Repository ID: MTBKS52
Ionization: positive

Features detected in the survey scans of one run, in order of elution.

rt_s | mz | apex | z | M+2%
184 | 206.052 | 1.7e1 | - | -
184 | 112.017 | 1.2e1 | - | -
184 | 198.001 | 3.1e1 | - | -
185 | 159.962 | 9.1e0 | - | -
187 | 127.034 | 3.0e0 | - | -
187 | 114.974 | 1.7e1 | - | -
187 | 126.957 | 1.2e1 | - | -
187 | 379.136 | 9.1e0 | - | -
188 | 265.152 | 1.2e1 | - | -
188 | 886.211 | 2.3e1 | - | -
189 | 145.931 | 1.4e1 | - | -
191 | 117.938 | 1.1e1 | - | -
191 | 230.162 | 4.1e0 | - | -
191 | 186.957 | 3.3e1 | - | -
191 | 115.967 | 1.0e1 | - | -
192 | 297.086 | 5.1e0 | - | -
193 | 112.957 | 9.1e0 | - | -
193 | 127.039 | 8.4e0 | - | -
193 | 102.011 | 6.1e0 | - | -
194 | 142.957 | 5.1e0 | - | -
195 | 237.128 | 2.2e1 | - | -
195 | 115.073 | 1.4e1 | - | -
196 | 143.961 | 1.4e1 | - | -
196 | 111.518 | 8.1e0 | - | -
196 | 139.018 | 5.1e0 | - | -
197 | 332.214 | 5.1e0 | - | -
197 | 417.235 | 3.0e0 | - | -
197 | 102.092 | 3.0e0 | - | -
197 | 420.146 | 3.8e1 | - | -
197 | 641.159 | 3.0e0 | - | -
198 | 145.930 | 1.8e1 | - | -
198 | 360.220 | 1.5e1 | - | -
198 | 159.961 | 1.0e1 | - | -
198 | 130.010 | 8.1e0 | - | -
198 | 102.016 | 6.1e0 | - | -
198 | 100.012 | 4.1e0 | - | -
198 | 275.994 | 3.0e0 | - | -
199 | 111.983 | 1.5e1 | - | -
199 | 143.041 | 7.1e0 | - | -
200 | 112.951 | 5.1e0 | - | -
